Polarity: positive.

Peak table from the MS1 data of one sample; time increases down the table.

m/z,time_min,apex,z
394.369,13.69,7.1e0,-
140.996,13.70,4.1e1,-
182.968,13.70,3.8e1,-
336.324,13.70,1.7e1,-
466.412,13.70,1.1e1,-
290.608,13.71,1.6e1,-
154.968,13.71,1.4e1,-
399.305,13.71,1.3e1,-
184.987,13.72,5.8e1,-
101.010,13.72,1.2e1,-
584.489,13.72,9.1e0,-
145.958,13.72,2.8e1,-
141.978,13.73,4.6e1,-
145.953,13.73,2.1e1,-
639.130,13.73,1.3e1,-
539.198,13.74,4.9e1,-
483.283,13.74,3.7e1,-
115.967,13.74,3.4e1,-
834.622,13.74,2.0e1,-
117.962,13.74,1.5e1,-
377.340,13.74,1.1e1,-
165.987,13.75,1.8e1,-
790.595,13.76,1.7e1,-
702.564,13.76,7.4e0,-
505.257,13.77,3.6e1,-
399.312,13.77,1.4e1,-
570.466,13.77,9.1e0,-
271.106,13.78,1.4e1,-
156.994,13.78,1.0e1,-
182.969,13.78,4.1e1,-
101.073,13.78,2.2e1,-
243.891,13.79,4.3e1,-
100.962,13.79,1.0e1,-
556.462,13.79,7.4e0,-
241.891,13.81,2.8e1,-
165.991,13.81,2.3e1,-
113.017,13.82,4.3e1,-
834.606,13.82,1.5e1,-
184.990,13.83,6.0e1,-
795.569,13.83,1.2e1,-
965.559,13.83,9.1e0,-
774.596,13.83,1.0e1,-
178.990,13.83,9.9e0,-
702.561,13.84,1.1e1,-
140.994,13.85,4.3e1,-
466.275,13.86,1.8e1,-
496.430,13.86,1.2e1,-
128.950,13.86,8.1e0,-
141.982,13.87,4.6e1,-
270.101,13.87,2.3e1,-
138.982,13.87,1.2e1,-
271.102,13.87,8.8e0,-
564.539,13.87,8.1e0,-
241.885,13.88,2.5e1,-
537.180,13.88,1.6e1,-
313.904,13.88,1.2e1,-
536.192,13.88,8.1e0,-
707.492,13.89,9.1e0,-
417.251,13.89,7.1e0,-
243.887,13.89,4.6e1,-
101.070,13.89,2.0e1,-
144.987,13.89,1.6e1,-
154.975,13.89,1.4e1,-
658.520,13.89,1.4e1,-
114.018,13.89,7.1e0,-
143.963,13.90,6.1e1,-
223.988,13.90,2.1e1,-
429.331,13.90,8.1e0,-
410.343,13.91,9.1e0,-
215.891,13.91,8.1e0,-
125.966,13.93,1.4e1,-
243.890,13.94,5.6e1,-
580.590,13.94,1.0e1,-
878.638,13.94,9.1e0,-
158.961,13.95,2.5e1,-
117.959,13.95,1.5e1,-
141.958,13.97,2.2e1,-
284.921,13.97,2.0e1,-
101.509,13.97,1.9e1,-
114.015,13.99,1.2e1,-
487.365,13.99,9.1e0,-
101.011,14.00,1.3e1,-
138.980,14.00,1.3e1,-
878.660,14.00,1.2e1,-
182.967,14.00,3.4e1,-
256.918,14.01,1.1e1,-
818.637,14.01,1.0e1,-
185.988,14.01,7.1e0,-
110.020,14.02,2.2e1,-
540.451,14.02,1.2e1,-
113.516,14.02,9.1e0,-
746.557,14.02,7.1e0,-
243.893,14.03,5.3e1,-
834.618,14.03,1.3e1,-
102.097,14.03,9.8e0,-
552.565,14.03,8.1e0,-
790.602,14.04,1.9e1,-
113.964,14.04,1.7e1,-
284.906,14.05,2.0e1,-
165.993,14.05,1.7e1,-
399.307,14.05,1.3e1,-
795.539,14.05,1.2e1,-
137.964,14.05,9.1e0,-
594.591,14.05,7.1e0,-
241.888,14.06,2.1e1,-
452.402,14.06,1.5e1,-
117.963,14.06,1.4e1,-
293.903,14.06,8.1e0,-
102.088,14.06,7.1e0,-
186.981,14.07,3.7e1,-
100.013,14.07,2.6e1,-
156.992,14.07,1.2e1,-
622.644,14.07,1.0e1,-
245.884,14.08,2.7e1,1
141.959,14.09,3.4e1,-
526.434,14.11,8.1e0,-
422.393,14.12,1.7e1,-
109.523,14.13,7.1e0,-
466.441,14.14,1.5e1,-
335.158,14.15,1.5e1,-
620.632,14.15,1.0e1,-
163.994,14.15,7.1e0,-
686.516,14.15,7.1e0,-
114.018,14.16,1.3e1,-
159.967,14.16,7.1e0,-
552.551,14.16,1.4e1,-
524.529,14.16,8.1e0,-
156.991,14.17,1.2e1,-
113.019,14.18,2.7e1,-
596.627,14.18,8.1e0,-
286.915,14.19,1.1e1,-
141.989,14.20,4.1e1,-
378.355,14.20,1.2e1,-
100.960,14.20,9.1e0,-
140.466,14.20,7.1e0,-
186.983,14.21,3.8e1,-
101.073,14.22,2.8e1,-
101.508,14.22,2.0e1,-
114.013,14.22,1.1e1,-
113.967,14.23,1.4e1,-
128.953,14.23,7.1e0,-
245.886,14.24,3.1e1,-
165.987,14.24,2.9e1,-
570.471,14.24,1.9e1,-
594.613,14.24,1.0e1,-
478.442,14.24,1.0e1,-
144.983,14.26,1.9e1,-
632.620,14.26,8.1e0,-
142.995,14.27,2.0e1,-
158.965,14.27,1.6e1,-
117.960,14.27,1.2e1,-
550.549,14.28,9.1e0,-
215.888,14.28,8.1e0,-
570.459,14.29,1.1e1,-
101.966,14.29,8.5e0,-
110.019,14.30,2.2e1,-
566.570,14.30,1.4e1,-
243.891,14.32,6.1e1,-
113.969,14.32,1.7e1,-
622.621,14.32,1.3e1,-
634.617,14.32,1.1e1,-
112.978,14.32,8.1e0,-
790.587,14.32,7.1e0,-
510.528,14.32,7.1e0,-
223.996,14.33,2.6e1,-
564.551,14.33,1.2e1,-
178.990,14.34,7.8e0,-
252.864,14.34,7.1e0,-
185.992,14.35,1.1e1,-
182.965,14.36,3.6e1,-
482.419,14.36,1.6e1,-
286.913,14.36,1.3e1,-
538.558,14.37,1.3e1,-
450.322,14.37,1.1e1,-
454.438,14.37,1.0e1,-
706.707,14.37,8.1e0,-
141.982,14.38,4.7e1,-
100.960,14.38,9.1e0,-
453.407,14.38,9.1e0,-
101.967,14.38,8.7e0,-
548.515,14.38,8.1e0,-
114.012,14.38,7.1e0,-
140.995,14.39,4.2e1,-
114.014,14.39,1.3e1,-
145.957,14.40,4.3e1,-
284.918,14.40,3.1e1,-
113.964,14.40,1.6e1,-
536.533,14.40,1.3e1,-
632.608,14.40,9.9e0,-
610.641,14.40,8.1e0,-
578.571,14.41,1.4e1,-
746.571,14.41,1.2e1,-
399.309,14.41,1.2e1,-
154.972,14.42,1.2e1,-
144.985,14.44,1.5e1,-
526.541,14.44,1.1e1,-
664.659,14.44,1.1e1,-
125.969,14.44,9.1e0,-
241.892,14.44,2.2e1,-
101.511,14.44,1.5e1,-
490.451,14.44,1.0e1,-
128.954,14.44,9.1e0,-
101.071,14.45,2.5e1,-
565.563,14.45,1.2e1,-
117.960,14.45,1.1e1,-
634.613,14.45,8.1e0,-
113.016,14.46,4.2e1,-
610.621,14.46,1.2e1,-
660.635,14.46,1.0e1,-
114.017,14.46,1.0e1,-
140.998,14.48,4.8e1,-
146.978,14.48,1.1e1,-
532.485,14.48,1.0e1,-
652.677,14.48,7.1e0,-
560.527,14.48,7.1e0,-
244.896,14.49,1.6e1,-
538.554,14.49,1.3e1,-
102.125,14.49,8.1e0,-
101.510,14.49,1.4e1,-
142.994,14.51,2.2e1,-
532.498,14.51,1.6e1,-
245.883,14.52,3.2e1,-
117.955,14.52,9.1e0,-
284.920,14.53,3.5e1,-
137.969,14.53,1.0e1,-
538.536,14.54,1.9e1,-
594.609,14.54,1.5e1,-
618.607,14.54,1.3e1,-
408.375,14.54,9.1e0,-
478.442,14.54,9.1e0,-
167.987,14.54,7.1e0,-
480.466,14.55,1.8e1,-
592.570,14.55,1.6e1,-
483.270,14.55,9.1e0,-
521.492,14.55,1.0e1,-
100.962,14.55,1.0e1,-
547.504,14.55,8.1e0,-
338.340,14.56,1.3e1,-
664.678,14.56,1.2e1,-
562.542,14.56,1.2e1,-
560.536,14.56,1.2e1,-
535.529,14.56,8.1e0,-
256.919,14.57,2.2e1,-
539.537,14.57,9.1e0,-
448.259,14.58,2.9e1,-
110.018,14.58,2.0e1,-
506.474,14.58,1.7e1,-
642.597,14.58,7.2e0,-
579.569,14.59,1.1e1,-
539.198,14.60,4.6e1,-
540.546,14.60,1.8e1,-
538.549,14.60,1.5e1,-
312.266,14.60,1.3e1,-
523.533,14.60,7.1e0,-
552.555,14.60,2.0e1,-
271.099,14.60,1.9e1,-
644.614,14.60,9.1e0,-
640.610,14.60,9.1e0,-
290.618,14.60,8.1e0,-
506.482,14.61,1.9e1,-
258.915,14.61,8.1e0,-
466.266,14.62,3.4e1,-
536.514,14.62,1.7e1,-
422.386,14.62,1.3e1,-
448.265,14.63,4.7e1,-
466.445,14.63,2.5e1,-
560.520,14.64,1.5e1,-
101.010,14.64,1.4e1,-
582.605,14.64,1.4e1,-
270.603,14.64,1.2e1,-
424.380,14.64,1.1e1,-
101.969,14.64,7.1e0,-
245.887,14.65,3.0e1,-
101.075,14.65,3.0e1,-
534.508,14.65,1.7e1,-
512.530,14.65,1.1e1,-
594.596,14.66,2.5e1,-
635.639,14.66,1.3e1,-
102.130,14.66,9.1e0,-
654.342,14.66,2.0e1,-
182.185,14.66,9.1e0,-
660.669,14.67,1.2e1,-
641.129,14.67,9.6e0,-
270.101,14.68,4.1e1,-
115.969,14.68,2.9e1,-
525.513,14.68,1.1e1,-
577.561,14.68,1.0e1,-
544.476,14.69,1.0e1,-
484.396,14.69,9.7e0,-
526.530,14.70,2.0e1,-
524.521,14.70,2.0e1,-
538.535,14.70,2.0e1,-
578.567,14.70,1.9e1,-
468.474,14.70,1.7e1,-
114.015,14.70,1.1e1,-
448.256,14.71,3.4e1,-
145.959,14.71,2.8e1,-
622.621,14.71,2.0e1,-
506.476,14.72,2.2e1,-
596.621,14.72,1.5e1,-
648.649,14.73,1.4e1,-
553.572,14.73,9.0e0,-
284.913,14.74,3.1e1,1
498.510,14.74,2.0e1,-
634.628,14.74,2.0e1,-
508.489,14.74,1.9e1,-
270.599,14.74,1.0e1,-
718.745,14.74,9.1e0,-
566.566,14.75,2.3e1,-
496.476,14.75,2.2e1,-
110.021,14.75,1.8e1,-
546.500,14.75,1.8e1,-
117.962,14.75,1.5e1,-
630.611,14.75,1.5e1,-
688.677,14.75,1.2e1,-
466.273,14.76,3.0e1,-
608.624,14.76,2.0e1,-
535.507,14.76,1.3e1,-
469.460,14.76,9.1e0,-
141.988,14.76,5.3e1,-
554.567,14.76,2.1e1,-
593.579,14.76,1.2e1,-
241.886,14.77,2.0e1,-
664.680,14.77,1.5e1,-
113.964,14.77,1.1e1,-
715.226,14.77,7.1e0,-
620.616,14.78,1.7e1,-
138.979,14.78,1.5e1,-
631.596,14.78,1.1e1,-
617.596,14.78,1.0e1,-
578.200,14.78,7.1e0,-
539.203,14.79,4.4e1,-
113.015,14.79,4.2e1,-
594.600,14.79,2.0e1,-
580.571,14.80,2.6e1,-
588.551,14.80,1.3e1,-
101.012,14.81,1.5e1,-
505.252,14.82,4.0e1,-
595.612,14.82,1.6e1,-
604.577,14.82,2.2e1,-
650.665,14.82,1.5e1,-
336.312,14.82,1.2e1,-
480.460,14.83,2.2e1,-
632.583,14.83,2.0e1,-
546.510,14.83,1.9e1,-
521.496,14.83,1.8e1,-
560.519,14.83,1.5e1,-
540.183,14.83,9.1e0,-
522.520,14.84,2.6e1,-
616.583,14.84,1.8e1,-
596.628,14.84,1.6e1,-
660.634,14.84,1.4e1,-
490.442,14.84,1.2e1,-
270.099,14.85,2.3e1,-
586.543,14.85,1.7e1,-
619.589,14.85,1.3e1,-
686.648,14.85,1.1e1,-
583.624,14.85,7.1e0,-
602.581,14.86,2.4e1,-
576.558,14.86,2.1e1,-
137.964,14.86,8.1e0,-
102.092,14.86,7.9e0,-
592.569,14.87,2.6e1,-
286.908,14.87,2.0e1,-
662.668,14.87,1.7e1,-
507.484,14.87,1.5e1,-
313.908,14.87,1.1e1,-
526.429,14.87,9.8e0,-
718.732,14.87,8.1e0,-
634.629,14.87,2.9e1,-
110.018,14.87,1.9e1,-
512.428,14.87,1.3e1,-
380.339,14.87,1.3e1,-
581.580,14.88,1.6e1,-
537.511,14.88,1.3e1,-
511.515,14.88,1.3e1,-
560.526,14.89,2.5e1,-
648.634,14.89,2.2e1,-
635.641,14.89,1.5e1,-
102.127,14.89,1.2e1,-
687.661,14.89,9.1e0,-
142.993,14.90,3.4e1,-
522.507,14.91,3.0e1,-
566.568,14.91,2.9e1,-
482.468,14.91,2.5e1,-
622.628,14.91,2.4e1,-
287.913,14.91,7.1e0,-
115.966,14.92,2.8e1,-
594.597,14.92,2.7e1,-
608.612,14.92,2.6e1,-
456.467,14.92,1.2e1,-
506.263,14.92,9.1e0,-
534.517,14.93,2.6e1,-
680.698,14.93,1.0e1,-
562.540,14.93,2.9e1,-
592.579,14.93,2.6e1,-
616.573,14.93,1.8e1,-
145.957,14.94,3.9e1,-
165.995,14.94,3.1e1,-
508.490,14.94,2.6e1,-
